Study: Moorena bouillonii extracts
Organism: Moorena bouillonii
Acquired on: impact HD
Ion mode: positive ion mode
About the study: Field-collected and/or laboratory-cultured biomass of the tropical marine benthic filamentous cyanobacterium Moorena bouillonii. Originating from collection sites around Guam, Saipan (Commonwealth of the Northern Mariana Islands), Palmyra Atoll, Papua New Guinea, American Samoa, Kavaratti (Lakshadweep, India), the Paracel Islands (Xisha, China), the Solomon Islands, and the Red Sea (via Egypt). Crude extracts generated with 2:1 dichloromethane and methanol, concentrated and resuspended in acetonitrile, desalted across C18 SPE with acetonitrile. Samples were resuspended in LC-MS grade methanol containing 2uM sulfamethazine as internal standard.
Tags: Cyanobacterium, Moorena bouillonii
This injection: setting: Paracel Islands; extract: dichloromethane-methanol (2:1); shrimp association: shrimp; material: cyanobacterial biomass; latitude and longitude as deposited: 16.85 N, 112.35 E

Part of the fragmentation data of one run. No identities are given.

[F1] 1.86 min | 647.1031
[647.1031, 23]
[614.1275, 7]
[613.1235, 36]
[612.1281, 25]
[611.1258, 86]
[581.1141, 2]
[553.1008, 3]
[552.1039, 3]
[551.1028, 11]
[495.2642, 4]
[425.1113, 5]
[424.1089, 31]
[423.1148, 20]
[422.1111, 100]
[400.0528, 6]
[386.1330, 3]
[368.1600, 7]
[363.0372, 3]
[255.0703, 3]
[241.0529, 4]
[234.0405, 6]
[224.1482, 3]
[211.9821, 11]
[210.1320, 3]
[198.0398, 2]

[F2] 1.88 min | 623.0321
[623.0312, 100]
[621.3901, 6]
[620.3884, 11]
[558.0155, 28]
[541.0071, 10]
[540.0040, 81]
[477.9861, 32]
[475.9895, 19]
[457.9789, 5]
[455.9826, 17]
[415.9668, 12]
[413.9710, 12]
[395.9601, 4]
[393.9638, 20]
[366.1823, 5]
[351.9515, 6]
[333.9400, 4]
[331.9446, 12]
[290.9156, 4]
[289.9314, 6]
[269.9237, 4]
[239.0735, 6]
[212.0566, 42]
[199.0427, 4]
[198.0400, 52]
[189.9979, 14]
[180.0278, 16]
[171.9855, 5]

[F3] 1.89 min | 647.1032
[647.1026, 23]
[614.1263, 6]
[613.1237, 35]
[612.1287, 27]
[611.1252, 86]
[581.1155, 2]
[553.1014, 5]
[552.1062, 3]
[551.1016, 11]
[495.2655, 3]
[425.1111, 5]
[424.1086, 32]
[423.1138, 21]
[422.1106, 100]
[400.0521, 7]
[386.1325, 3]
[368.1601, 7]
[363.0365, 4]
[255.0706, 3]
[241.0532, 4]
[234.0398, 6]
[224.1479, 3]
[211.9816, 12]
[210.1312, 4]

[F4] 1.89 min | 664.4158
[664.4147, 100]
[620.3866, 1]
[604.3812, 1]
[603.3802, 3]
[602.3778, 9]
[552.3352, 1]
[551.3275, 4]
[523.2964, 1]
[490.2935, 2]
[489.2905, 6]
[425.2292, 2]
[424.2265, 7]
[410.2100, 2]
[377.2343, 2]
[363.1906, 2]
[362.1858, 13]
[324.1694, 1]
[310.1503, 3]
[283.1031, 4]
[252.1053, 1]
[249.1149, 2]
[248.1111, 10]
[246.1315, 1]
[225.1525, 1]
[224.1487, 4]
[169.0270, 1]
[166.1004, 1]
[100.0830, 1]

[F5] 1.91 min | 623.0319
[623.0319, 100]
[621.3919, 4]
[620.3886, 9]
[558.0150, 27]
[541.0067, 10]
[540.0041, 86]
[477.9854, 35]
[475.9901, 21]
[457.9798, 5]
[455.9832, 17]
[415.9659, 13]
[413.9709, 12]
[395.9579, 4]
[393.9642, 19]
[353.9469, 4]
[351.9516, 8]
[331.9435, 11]
[291.9266, 4]
[290.9157, 4]
[289.9319, 6]
[269.9239, 4]
[213.0603, 4]
[212.0567, 48]
[199.0431, 5]
[198.0400, 62]
[189.9978, 13]
[180.0279, 18]
[171.9858, 6]

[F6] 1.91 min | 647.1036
[647.1028, 22]
[614.1262, 6]
[613.1230, 35]
[612.1288, 27]
[611.1257, 84]
[581.1144, 2]
[553.1011, 4]
[552.1075, 3]
[551.1025, 11]
[495.2634, 3]
[425.1119, 5]
[424.1086, 34]
[423.1135, 20]
[422.1110, 100]
[400.0527, 6]
[386.1344, 3]
[368.1596, 4]
[363.0363, 3]
[255.0691, 2]
[234.0400, 5]
[211.9817, 13]

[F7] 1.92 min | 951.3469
[951.3463, 48]
[918.3723, 6]
[917.3690, 13]
[916.3714, 12]
[915.3698, 24]
[742.2785, 2]
[740.2768, 4]
[704.2959, 4]
[516.2342, 6]
[345.2302, 3]
[327.2182, 2]
[213.0608, 3]
[212.0566, 24]
[198.0404, 8]
[180.0279, 3]
[101.0864, 6]
[100.0829, 100]

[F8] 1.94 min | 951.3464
[951.3450, 40]
[918.3701, 4]
[917.3668, 11]
[916.3709, 9]
[915.3694, 20]
[742.2781, 2]
[740.2783, 3]
[704.2995, 3]
[516.2350, 5]
[345.2303, 2]
[327.2187, 2]
[213.0597, 2]
[212.0569, 21]
[198.0399, 9]
[180.0279, 2]
[101.0862, 7]
[100.0830, 100]

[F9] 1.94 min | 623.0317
[623.0315, 100]
[620.3879, 6]
[558.0154, 26]
[541.0068, 10]
[540.0039, 79]
[477.9861, 32]
[475.9898, 18]
[457.9784, 5]
[455.9830, 16]
[415.9659, 11]
[413.9710, 10]
[393.9638, 16]
[351.9509, 6]
[331.9439, 10]
[289.9317, 6]
[212.0569, 39]
[199.0431, 4]
[198.0401, 49]
[189.9977, 10]
[180.0280, 13]
[171.9854, 5]

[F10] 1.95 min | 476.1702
[213.0602, 4]
[212.0571, 28]
[200.0373, 5]
[199.0428, 12]
[198.0400, 100]
[181.0307, 3]
[180.0281, 28]
[101.0862, 3]
[100.0829, 43]

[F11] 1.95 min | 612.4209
[343.1700, 5]
[325.1590, 5]
[314.1767, 4]
[313.1723, 20]
[312.1697, 100]
[310.1551, 15]
[284.1736, 12]
[282.1567, 5]
[247.0705, 6]
[229.0578, 5]
[224.1460, 7]
[216.0847, 6]
[211.1350, 4]
[210.1318, 37]
[200.0810, 6]
[199.0780, 50]
[197.0626, 6]
[185.0614, 5]
[171.0809, 39]
[169.0656, 6]
[162.0704, 4]
[157.0639, 6]
[156.1157, 31]
[155.0484, 3]
[100.0829, 13]
[86.0653, 14]
[84.9971, 35]
[82.9810, 3]

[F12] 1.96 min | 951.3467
[951.3461, 37]
[918.3711, 4]
[917.3677, 10]
[916.3718, 11]
[915.3682, 20]
[740.2766, 3]
[704.2985, 4]
[516.2344, 4]
[213.0603, 2]
[212.0566, 24]
[198.0401, 10]
[180.0279, 2]
[101.0861, 7]
[100.0830, 100]

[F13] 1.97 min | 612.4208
[343.1713, 6]
[325.1568, 7]
[313.1727, 16]
[312.1702, 100]
[310.1541, 14]
[284.1736, 18]
[282.1571, 4]
[247.0703, 10]
[229.0600, 6]
[224.1475, 5]
[211.1340, 3]
[211.0464, 4]
[210.1312, 32]
[200.0813, 5]
[199.0781, 50]
[197.0613, 6]
[190.0661, 3]
[185.0604, 5]
[171.0807, 29]
[169.0648, 6]
[162.0704, 4]
[157.1198, 4]
[157.0634, 5]
[156.1155, 30]
[155.0480, 5]
[100.0828, 18]
[86.0651, 13]
[84.9970, 29]

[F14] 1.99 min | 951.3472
[951.3457, 37]
[918.3654, 4]
[917.3683, 11]
[916.3730, 10]
[915.3690, 21]
[742.2745, 2]
[740.2772, 3]
[704.2985, 4]
[516.2349, 5]
[345.2294, 2]
[213.0596, 2]
[212.0569, 21]
[198.0399, 8]
[180.0275, 2]
[101.0863, 7]
[100.0829, 100]
[85.0575, 2]

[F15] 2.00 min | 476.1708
[213.0597, 3]
[212.0565, 27]
[200.0362, 4]
[199.0425, 9]
[198.0399, 100]
[181.0307, 3]
[180.0277, 28]
[101.0865, 3]
[100.0829, 37]

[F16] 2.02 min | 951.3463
[951.3459, 39]
[918.3682, 4]
[917.3680, 10]
[916.3713, 9]
[915.3700, 20]
[740.2772, 2]
[704.3014, 4]
[516.2355, 4]
[345.2292, 2]
[213.0598, 2]
[212.0569, 23]
[198.0404, 8]
[180.0288, 2]
[101.0864, 6]
[100.0830, 100]

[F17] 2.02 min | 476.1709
[213.0596, 3]
[212.0565, 28]
[200.0379, 5]
[199.0430, 13]
[198.0400, 100]
[180.0276, 28]
[101.0865, 3]
[100.0830, 39]

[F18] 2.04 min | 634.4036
[634.4026, 100]
[632.3880, 21]
[588.3613, 6]
[518.3515, 3]
[480.2693, 7]
[479.2690, 26]
[477.2557, 4]
[394.2148, 4]
[377.2342, 5]
[355.2533, 6]
[353.1705, 10]
[352.1641, 54]
[351.1522, 3]
[350.1465, 9]
[280.1400, 4]
[250.1262, 4]
[240.0772, 5]
[239.0742, 46]
[237.0604, 6]
[232.1157, 9]
[225.0581, 8]
[224.1489, 13]
[223.0420, 3]
[217.0883, 12]
[216.0853, 25]
[211.1351, 3]
[210.1315, 20]
[156.1167, 5]

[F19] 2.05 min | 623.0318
[623.0315, 100]
[620.3872, 7]
[558.0149, 27]
[541.0065, 11]
[540.0039, 86]
[477.9851, 33]
[475.9908, 19]
[457.9785, 6]
[455.9828, 17]
[415.9671, 12]
[413.9707, 13]
[395.9615, 4]
[393.9641, 22]
[353.9471, 4]
[351.9510, 7]
[331.9448, 10]
[291.9270, 4]
[290.9167, 4]
[289.9313, 6]
[287.9355, 4]
[269.9238, 4]
[198.0402, 5]

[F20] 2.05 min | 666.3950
[666.3947, 100]
[664.4144, 15]
[638.3973, 3]
[635.3723, 4]
[634.3714, 11]
[625.3688, 3]
[622.3969, 3]
[621.3923, 14]
[620.3871, 40]
[607.3619, 3]
[594.3423, 7]
[593.3408, 18]
[589.3643, 2]
[588.3606, 7]
[518.3607, 3]
[497.2807, 4]
[479.2674, 4]
[465.2525, 9]
[384.1916, 13]
[366.1808, 6]
[355.2503, 4]
[352.1643, 11]
[257.0855, 14]
[246.1322, 3]
[239.0738, 3]
[225.0558, 7]
[224.1483, 12]
[196.1519, 3]

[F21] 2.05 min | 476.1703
[213.0608, 3]
[212.0569, 25]
[200.0368, 4]
[199.0437, 12]
[198.0401, 100]
[181.0309, 2]
[180.0278, 24]
[101.0866, 4]
[100.0829, 40]

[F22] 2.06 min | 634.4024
[634.4019, 100]
[632.3901, 27]
[593.3376, 5]
[589.3647, 4]
[588.3594, 12]
[480.2719, 7]
[479.2700, 24]
[477.2528, 4]
[427.2188, 4]
[394.2133, 4]
[355.2497, 7]
[355.1548, 4]
[353.1687, 13]
[352.1649, 58]
[350.1483, 15]
[250.1276, 4]
[240.0771, 5]
[239.0734, 40]
[237.0564, 10]
[232.1157, 7]
[225.1502, 3]
[225.0574, 9]
[224.1482, 16]
[223.0426, 4]
[217.0880, 15]
[216.0859, 28]
[210.1316, 17]
[156.1165, 6]

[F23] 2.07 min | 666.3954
[666.3951, 100]
[664.4154, 9]
[638.3983, 3]
[635.3718, 4]
[634.3658, 12]
[625.3673, 4]
[621.3911, 14]
[620.3884, 41]
[607.3599, 4]
[594.3438, 6]
[593.3401, 20]
[588.3599, 8]
[564.3627, 4]
[518.3556, 3]
[497.2792, 4]
[479.2704, 3]
[465.2540, 9]
[384.1917, 13]
[366.1801, 6]
[355.2505, 7]
[353.1684, 3]
[352.1645, 13]
[257.0860, 18]
[246.1315, 4]
[239.0748, 3]
[225.0575, 12]
[224.1490, 14]
[196.1519, 3]

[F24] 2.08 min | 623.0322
[623.0320, 100]
[620.3879, 6]
[558.0150, 28]
[541.0066, 10]
[540.0038, 80]
[477.9854, 32]
[475.9904, 17]
[457.9785, 5]
[455.9826, 16]
[415.9673, 11]
[413.9710, 10]
[393.9645, 18]
[351.9518, 7]
[331.9441, 9]
[289.9323, 5]

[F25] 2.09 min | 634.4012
[634.4019, 100]
[632.3872, 41]
[593.3365, 10]
[589.3642, 6]
[588.3605, 14]
[518.3565, 7]
[480.2725, 5]
[479.2697, 23]
[477.2522, 10]
[377.2336, 5]
[355.2497, 8]
[355.1543, 5]
[353.1664, 13]
[352.1647, 61]
[350.1494, 19]
[250.1277, 6]
[240.0777, 6]
[239.0742, 45]
[237.0592, 11]
[232.1151, 8]
[225.0573, 12]
[224.1487, 20]
[223.0404, 4]
[217.0884, 20]
[216.0852, 34]
[210.1319, 16]
[156.1184, 4]
[124.9944, 5]

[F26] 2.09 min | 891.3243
[891.3243, 33]
[858.3413, 4]
[857.3482, 14]
[856.3509, 12]
[855.3468, 26]
[680.2538, 4]
[646.2786, 5]
[645.2766, 3]
[644.2767, 7]
[456.2098, 8]
[267.1921, 6]
[214.0545, 2]
[213.0605, 4]
[212.0568, 44]
[199.0425, 3]
[198.0399, 22]
[180.0280, 6]
[101.0864, 7]
[100.0830, 100]

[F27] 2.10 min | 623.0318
[623.0318, 100]
[620.3880, 5]
[558.0151, 25]
[541.0057, 8]
[540.0045, 79]
[477.9855, 29]
[475.9894, 16]
[457.9798, 5]
[455.9838, 15]
[415.9663, 11]
[413.9714, 10]
[395.9588, 3]
[393.9635, 18]
[351.9516, 7]
[331.9440, 8]
[289.9323, 5]
[269.9240, 4]
[216.0850, 8]

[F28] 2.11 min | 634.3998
[634.4005, 100]
[632.3889, 68]
[593.3393, 15]
[589.3661, 8]
[588.3624, 25]
[564.3608, 8]
[518.3511, 14]
[480.2737, 7]
[479.2696, 25]
[477.2551, 11]
[465.2530, 8]
[427.2127, 8]
[392.1982, 15]
[355.2525, 12]
[355.1533, 11]
[353.1684, 8]
[352.1644, 71]
[351.1557, 8]
[350.1495, 27]
[239.0738, 45]
[237.0569, 21]
[232.1146, 11]
[225.0576, 15]
[224.1481, 27]
[217.0883, 24]
[216.0850, 37]
[210.1319, 24]
[156.1167, 8]

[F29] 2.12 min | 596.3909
[564.3637, 3]
[355.2112, 3]
[326.1818, 5]
[325.1742, 11]
[324.1707, 53]
[297.1768, 6]
[296.1744, 27]
[243.1642, 3]
[242.1594, 37]
[225.1522, 7]
[224.1489, 100]
[224.1122, 4]
[215.1669, 3]
[214.1633, 37]
[210.1313, 18]
[200.1492, 2]
[199.0791, 4]
[197.0611, 20]
[196.1144, 4]
[169.0656, 26]
[143.1024, 3]
[142.0990, 22]
[139.0501, 5]
[101.0879, 3]
[100.0826, 48]
[86.0654, 3]
[85.0341, 3]
[82.9817, 15]

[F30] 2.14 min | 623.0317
[623.0319, 100]
[620.3839, 5]
[558.0145, 27]
[541.0070, 10]
[540.0043, 77]
[478.9819, 4]
[477.9864, 30]
[475.9893, 17]
[457.9794, 5]
[455.9826, 16]
[415.9663, 11]
[413.9711, 11]
[393.9638, 18]
[351.9518, 6]
[331.9438, 9]
[291.9263, 4]
[289.9311, 6]
[244.1189, 4]
[216.0851, 28]

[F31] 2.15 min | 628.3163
[515.2295, 3]
[413.2160, 8]
[347.1877, 2]
[339.1758, 4]
[300.1268, 2]
[282.1145, 5]
[245.1217, 3]
[244.1185, 15]
[234.0969, 9]
[226.0851, 10]
[224.1476, 2]
[217.0882, 14]
[216.0851, 100]
[209.0572, 4]
[206.0999, 5]
[183.0824, 2]
[172.0913, 2]
[134.0719, 4]
[111.0528, 5]
[86.0653, 3]

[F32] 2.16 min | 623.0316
[623.0317, 100]
[620.3844, 4]
[558.0147, 26]
[541.0071, 9]
[540.0038, 80]
[477.9852, 31]
[475.9903, 18]
[457.9794, 4]
[455.9831, 16]
[415.9669, 11]
[413.9707, 11]
[395.9598, 4]
[393.9640, 16]
[373.9575, 3]
[351.9513, 7]
[331.9448, 8]
[289.9311, 5]
[244.1184, 3]
[216.0853, 24]

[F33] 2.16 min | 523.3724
[523.3698, 18]
[506.3635, 8]
[505.3601, 25]
[491.3444, 4]
[473.3377, 4]
[413.3212, 4]
[412.3189, 18]
[411.3144, 63]
[396.2664, 10]
[394.3048, 5]
[393.3037, 29]
[383.3192, 3]
[378.2562, 11]
[368.2708, 7]
[365.3110, 8]
[364.2434, 5]
[350.2593, 4]
[346.2270, 4]
[336.2480, 3]
[285.2134, 9]
[284.2097, 43]
[267.2017, 7]
[266.1979, 50]
[248.1858, 10]
[146.0944, 14]
[114.0358, 7]
[113.0322, 100]
[100.0829, 20]

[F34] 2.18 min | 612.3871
[355.2508, 2]
[323.1867, 7]
[313.1733, 5]
[312.1696, 28]
[310.1528, 8]
[285.1775, 3]
[284.1732, 14]
[282.1582, 4]
[256.1394, 3]
[238.1292, 3]
[224.1479, 16]
[211.1345, 15]
[210.1314, 100]
[210.0956, 6]
[197.0638, 4]
[185.0609, 2]
[182.1354, 3]
[169.0648, 3]
[162.0690, 2]
[157.0634, 7]
[156.1153, 7]
[155.0481, 3]
[100.0829, 34]
[96.0151, 3]
[86.0651, 3]
[82.9813, 3]
[70.9786, 3]

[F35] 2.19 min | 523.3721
[523.3714, 19]
[506.3669, 7]
[505.3601, 23]
[491.3475, 6]
[413.3211, 4]
[412.3174, 17]
[411.3152, 57]
[397.2714, 4]
[396.2680, 12]
[394.3087, 7]
[393.3033, 22]
[378.2545, 12]
[368.2680, 6]
[365.3102, 9]
[364.2776, 3]
[364.2418, 4]
[350.2656, 3]
[336.2432, 5]
[285.2144, 8]
[284.2105, 39]
[267.2009, 13]
[266.1983, 45]
[248.1871, 7]
[146.0932, 12]
[114.0355, 6]
[113.0324, 100]
[107.0591, 4]
[100.0828, 14]

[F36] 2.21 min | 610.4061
[355.2520, 2]
[323.1865, 7]
[312.1696, 14]
[310.1534, 7]
[284.1728, 6]
[282.1580, 3]
[256.1405, 4]
[238.1294, 3]
[224.1481, 15]
[211.1345, 14]
[210.1316, 100]
[210.0961, 6]
[197.0605, 3]
[182.1346, 3]
[169.0661, 3]
[157.0639, 2]
[156.1161, 4]
[100.0829, 16]
[96.0147, 3]
[86.0655, 3]

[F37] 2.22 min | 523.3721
[523.3705, 23]
[506.3667, 7]
[505.3595, 25]
[491.3446, 6]
[412.3166, 22]
[411.3155, 66]
[397.2726, 8]
[396.2683, 12]
[394.3066, 8]
[393.3038, 30]
[383.3183, 4]
[378.2542, 13]
[368.2721, 5]
[365.3055, 10]
[364.2372, 9]
[350.2588, 5]
[346.2284, 6]
[336.2432, 4]
[285.2151, 7]
[284.2091, 47]
[267.2013, 7]
[266.1979, 55]
[248.1865, 8]
[223.1532, 4]
[146.0950, 19]
[114.0349, 5]
[113.0322, 100]
[100.0831, 14]

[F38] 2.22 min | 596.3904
[326.1865, 4]
[325.1762, 5]
[324.1689, 27]
[323.1868, 6]
[296.1752, 14]
[243.1616, 6]
[242.1600, 27]
[240.1438, 13]
[228.1435, 19]
[225.1512, 6]
[224.1484, 100]
[224.1135, 9]
[214.1631, 28]
[211.1354, 5]
[210.1310, 31]
[200.1467, 14]
[197.0628, 13]
[196.1159, 4]
[196.0774, 5]
[182.1327, 5]
[169.0647, 15]
[142.0982, 14]
[139.0510, 4]
[130.0613, 5]
[101.0857, 5]
[100.0830, 42]
[86.0655, 6]
[82.9807, 7]

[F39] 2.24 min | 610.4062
[323.1862, 6]
[312.1695, 7]
[310.1544, 7]
[284.1750, 3]
[282.1573, 3]
[256.1411, 2]
[224.1483, 12]
[211.1353, 14]
[210.1315, 100]
[210.0950, 5]
[197.0626, 2]
[182.1343, 3]
[169.0643, 2]
[156.1161, 5]
[155.0482, 2]
[152.0482, 2]
[100.0827, 6]
[96.0148, 3]
[86.0656, 2]

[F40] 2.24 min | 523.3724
[523.3718, 24]
[506.3624, 9]
[505.3604, 17]
[491.3453, 4]
[473.3332, 4]
[412.3194, 19]
[411.3171, 75]
[397.2787, 4]
[396.2695, 13]
[394.3042, 9]
[393.3039, 30]
[378.2576, 18]
[369.2715, 4]
[368.2698, 7]
[365.3107, 9]
[364.2794, 4]
[350.2582, 4]
[336.2444, 6]
[285.2134, 5]
[284.2096, 37]
[267.2030, 9]
[266.1989, 47]
[248.1872, 9]
[177.1434, 4]
[146.0942, 14]
[114.0358, 8]
[113.0322, 100]
[100.0833, 12]

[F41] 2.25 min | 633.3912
[633.3910, 100]
[588.3613, 13]
[506.2878, 12]
[505.2871, 37]
[477.2536, 12]
[394.1789, 7]
[393.1996, 12]
[392.1979, 76]
[378.1813, 20]
[377.2344, 21]
[369.2682, 16]
[352.1649, 21]
[350.1492, 23]
[278.1225, 17]
[260.1118, 31]
[244.1186, 12]
[239.0731, 8]
[237.0576, 18]
[232.1143, 12]
[225.1512, 10]
[225.0556, 12]
[224.1482, 40]
[218.0930, 10]
[217.0885, 38]
[216.0854, 66]
[210.1318, 32]
[196.1501, 11]
[100.0834, 10]

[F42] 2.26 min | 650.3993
[650.3994, 100]
[648.3828, 3]
[648.3277, 2]
[619.3737, 4]
[618.3732, 10]
[600.3621, 4]
[537.3140, 6]
[505.2857, 3]
[487.2755, 7]
[425.2726, 2]
[411.2122, 2]
[410.2097, 14]
[395.2445, 3]
[378.1817, 8]
[377.2316, 2]
[368.1618, 2]
[360.1709, 4]
[296.1344, 6]
[282.1550, 4]
[269.0866, 3]
[264.1437, 3]
[264.1072, 4]
[250.0908, 2]
[246.0952, 10]
[224.1487, 7]
[224.1124, 2]
[220.1128, 2]
[206.1004, 5]

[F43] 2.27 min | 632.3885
[632.3878, 100]
[588.3615, 6]
[506.2889, 4]
[505.2852, 13]
[393.2020, 7]
[392.1980, 23]
[378.1811, 8]
[377.2326, 5]
[369.2665, 6]
[355.2507, 4]
[352.1642, 7]
[350.1484, 7]
[324.1328, 3]
[278.1247, 5]
[260.1130, 13]
[245.1219, 4]
[244.1191, 5]
[237.0578, 6]
[232.1148, 5]
[225.1519, 23]
[225.0576, 4]
[224.1484, 40]
[217.0883, 21]
[216.0848, 36]
[211.1351, 4]
[210.1316, 13]
[196.1510, 4]
[100.0826, 4]

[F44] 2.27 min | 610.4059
[323.1861, 5]
[318.2307, 2]
[312.1691, 4]
[310.1530, 6]
[282.1583, 3]
[256.1410, 3]
[224.1487, 11]
[211.1347, 12]
[210.1316, 100]
[210.0957, 3]
[197.0625, 2]
[182.1344, 3]
[169.0651, 2]
[156.1160, 5]
[155.0474, 2]
[152.0484, 2]
[100.0830, 5]
[96.0150, 2]

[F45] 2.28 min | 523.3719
[523.3732, 23]
[505.3656, 23]
[473.3339, 10]
[412.3222, 25]
[411.3168, 92]
[396.2651, 15]
[394.3048, 9]
[393.3047, 30]
[378.2623, 18]
[368.2715, 9]
[365.3101, 10]
[364.2418, 18]
[350.2704, 7]
[346.2310, 6]
[337.2499, 7]
[284.2096, 51]
[267.1979, 17]
[266.1974, 75]
[248.1852, 13]
[219.1559, 6]
[189.1457, 6]
[146.0937, 17]
[142.0636, 7]
[122.0692, 7]
[114.0333, 6]
[113.0320, 100]
[100.0830, 31]
[83.0171, 6]

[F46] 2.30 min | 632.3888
[632.3885, 100]
[588.3639, 6]
[506.2872, 5]
[505.2850, 13]
[479.2718, 4]
[477.2562, 5]
[393.2002, 3]
[392.1974, 23]
[378.1814, 11]
[377.2343, 7]
[369.2678, 6]
[355.2500, 5]
[352.1642, 11]
[350.1495, 11]
[278.1247, 6]
[260.1118, 10]
[239.0736, 7]
[237.0572, 7]
[232.1159, 5]
[225.1519, 34]
[224.1484, 64]
[217.0889, 6]
[216.0855, 12]
[210.1318, 15]
[196.1519, 7]
[156.1158, 3]
[142.0981, 4]
[100.0827, 4]

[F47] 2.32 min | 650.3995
[650.3995, 100]
[648.3860, 2]
[648.3268, 2]
[619.3768, 3]
[618.3718, 10]
[600.3583, 4]
[537.3124, 6]
[505.2864, 4]
[487.2752, 6]
[425.2700, 2]
[411.2134, 3]
[410.2099, 15]
[395.2458, 3]
[378.1828, 8]
[377.2350, 3]
[360.1720, 4]
[296.1363, 6]
[282.1559, 4]
[269.0876, 3]
[264.1450, 4]
[264.1073, 4]
[250.0920, 3]
[246.0953, 11]
[224.1488, 7]
[224.1123, 2]
[206.1004, 6]
[155.0458, 2]
[154.0619, 2]

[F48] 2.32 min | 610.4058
[323.1873, 4]
[318.2295, 7]
[312.1693, 7]
[311.1566, 2]
[310.1537, 11]
[282.1571, 5]
[256.1405, 2]
[224.1483, 8]
[211.1347, 13]
[210.1315, 100]
[210.0970, 3]
[197.0623, 3]
[182.1351, 3]
[169.0655, 4]
[156.1157, 7]
[155.0489, 3]
[100.0830, 7]
[82.9815, 3]

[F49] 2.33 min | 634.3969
[634.4010, 54]
[632.3893, 100]
[593.3403, 4]
[588.3627, 7]
[505.2854, 11]
[479.2691, 9]
[477.2522, 8]
[392.1963, 13]
[378.1824, 14]
[377.2337, 8]
[369.2682, 4]
[355.2515, 5]
[353.1673, 3]
[352.1650, 23]
[351.1523, 4]
[350.1491, 19]
[318.2304, 11]
[278.1247, 7]
[260.1120, 11]
[250.1264, 5]
[239.0740, 14]
[237.0582, 12]
[232.1148, 7]
[225.0572, 6]
[224.1476, 15]
[223.0410, 6]
[210.1316, 17]
[100.0830, 4]

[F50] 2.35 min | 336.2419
[318.2303, 6]
[224.1491, 3]
[220.1149, 4]
[207.0996, 15]
[206.0969, 100]
[177.1056, 3]
[150.0623, 3]
[136.0499, 6]
[126.9963, 3]
[93.9972, 12]
[86.0647, 4]
[84.0493, 3]
[80.9856, 17]

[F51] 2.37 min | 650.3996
[650.3987, 100]
[648.3837, 4]
[619.3752, 4]
[618.3728, 10]
[600.3602, 4]
[538.3176, 2]
[537.3120, 6]
[505.2874, 3]
[487.2751, 6]
[411.2131, 3]
[410.2089, 15]
[395.2461, 3]
[378.1821, 10]
[377.2320, 3]
[368.1585, 2]
[360.1711, 4]
[338.1473, 2]
[296.1355, 7]
[282.1553, 5]
[269.0861, 2]
[264.1443, 3]
[264.1068, 4]
[246.0952, 11]
[224.1483, 9]
[224.1125, 2]
[210.1314, 3]
[206.0990, 8]
[155.0463, 2]
